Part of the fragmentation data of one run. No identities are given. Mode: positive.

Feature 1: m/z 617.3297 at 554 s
240.961/100 242.955/80 577.333/47 578.332/33 232.994/30 146.937/27 218.998/26 411.150/26 216.992/25 233.022/23

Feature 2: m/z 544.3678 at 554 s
180.948/100 162.936/89 243.106/63 542.634/58 142.998/52 263.063/50 234.955/49 167.055/48 163.855/46 129.989/45

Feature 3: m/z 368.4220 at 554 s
324.327/100 299.901/97 243.010/90 145.967/49

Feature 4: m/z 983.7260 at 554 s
537.400/100 471.097/55 107.967/38 175.109/37 539.420/36 365.116/35 226.970/33 306.900/33 914.052/33 753.792/33

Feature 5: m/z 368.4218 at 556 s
325.342/100 284.296/98 324.331/91 244.847/87 272.278/71 268.240/69 324.660/49 326.722/22 268.757/11

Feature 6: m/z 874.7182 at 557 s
537.398/100 331.746/33 539.396/33 551.736/33 538.408/30 365.135/27 140.064/26 537.901/26 400.334/25 482.819/25

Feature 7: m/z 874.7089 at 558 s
537.393/100 538.392/62 539.404/25 468.888/25 226.950/21 220.936/20 324.991/19 378.836/18 252.977/18 332.838/17

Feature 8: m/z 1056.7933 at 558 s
537.395/100 538.401/81 539.396/48 540.395/15

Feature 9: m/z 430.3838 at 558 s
311.301/100 312.290/44 158.960/36 214.152/36 411.283/34 287.794/28 325.335/28 428.311/28 340.169/22 334.241/4

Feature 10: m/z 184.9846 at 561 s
116.971/100 118.966/95 126.964/56 98.961/49 130.069/36 168.928/34 117.962/31 171.097/30 114.959/30 158.958/28

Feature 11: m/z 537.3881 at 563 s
537.393/100 329.871/34 128.909/29 276.137/28 442.259/28 409.811/27 154.990/26 320.810/25 515.882/25 216.985/25

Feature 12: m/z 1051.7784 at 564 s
537.396/100 538.400/50 539.405/17 540.415/13 640.125/8 461.799/6 226.949/6 736.618/6 424.022/6 352.749/6

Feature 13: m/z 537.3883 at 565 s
537.396/100 466.253/43 377.256/41 345.904/39 394.770/38 369.729/36 501.223/36 186.922/35 361.918/35 210.891/34

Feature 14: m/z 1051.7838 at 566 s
537.397/100 538.397/32 539.394/22 607.837/17 540.401/12 833.957/12 414.854/10 281.905/9 839.478/9 513.038/9

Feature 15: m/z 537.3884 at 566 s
120.083/100 387.108/98 101.952/94 433.123/90 443.197/90 465.798/89 344.884/87 222.949/85 370.169/83 478.656/79

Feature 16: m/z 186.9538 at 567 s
116.974/100 182.913/51 128.968/50 138.952/50 114.953/49 118.971/48 120.942/48 100.934/47 98.968/43 97.963/42

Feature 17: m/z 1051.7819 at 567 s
537.392/100 538.393/71 778.932/32 129.054/30 377.403/25 539.401/22 1048.194/22 380.887/21 715.181/20 516.818/19

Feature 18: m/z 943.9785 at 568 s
943.984/100 745.950/38 296.259/34 923.972/33 782.141/31 183.177/31 753.574/31 765.644/31 795.506/31 98.059/30

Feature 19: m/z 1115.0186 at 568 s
194.037/100 196.033/34 176.024/18 195.040/13 183.145/12 148.966/11 178.023/11 193.997/10 945.433/10 192.015/9

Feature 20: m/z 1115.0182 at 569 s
194.036/100 196.034/70 151.019/9 195.036/8 748.604/8 206.026/8 193.836/8 420.884/8 209.008/8 176.003/8

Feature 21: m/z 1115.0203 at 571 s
194.036/100 196.035/41 195.034/25 204.031/11 178.020/9 200.003/9 202.026/9 192.026/9 193.964/9 446.778/7

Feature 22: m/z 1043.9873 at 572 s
124.994/100 122.999/62 962.434/51 141.006/43 801.838/43 870.888/42 800.509/41 978.393/40 854.532/36 125.979/33

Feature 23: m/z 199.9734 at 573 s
168.938/100 156.978/62 156.069/55 175.974/55 110.972/52 113.963/49 115.986/49 191.940/48 132.942/46 174.988/43

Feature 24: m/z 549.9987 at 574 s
115.962/100 456.094/52 320.731/49 95.011/48 422.764/43 227.928/40 473.891/40 246.079/39 456.693/38 480.216/37

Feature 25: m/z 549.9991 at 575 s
115.962/100 133.969/76 339.945/69 455.758/47 206.872/46 404.822/46 229.915/45 524.019/43 342.916/40 433.941/40

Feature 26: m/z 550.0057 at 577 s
113.964/100 346.875/89 520.639/82 401.808/80 412.721/79 431.699/79 479.784/79 385.465/77 185.943/74 211.947/74

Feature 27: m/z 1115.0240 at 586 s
194.036/100 196.033/56 97.010/13 196.985/11 202.015/10 150.987/10 195.038/9 837.564/9 192.017/9 147.150/8

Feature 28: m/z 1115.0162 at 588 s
194.036/100 196.037/21 148.001/12 202.012/12 840.995/11 220.026/10 615.738/10 188.186/10 645.504/9 197.040/9

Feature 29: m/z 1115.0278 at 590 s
196.034/100 194.036/79 365.040/44 694.772/31 192.025/31 177.031/27 195.044/27 826.548/27 149.012/27 944.025/26

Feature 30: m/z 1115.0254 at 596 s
194.038/100 196.032/60 195.043/28 773.571/22 179.965/21 176.025/20 689.672/20 202.018/19 193.889/18 325.271/17

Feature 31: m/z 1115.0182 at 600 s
194.035/100 196.032/68 202.015/38 921.993/36 194.061/36 173.978/34 178.026/34 197.041/31 695.196/30 95.966/28

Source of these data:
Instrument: maXis
Run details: method: Bruker maXis qTOF, positive ESI, C18 reversed phase LC-MS/MS; material: natural product library compound MLS000876987; run type: standard
Dataset: NIH Natural Products Library
MassIVE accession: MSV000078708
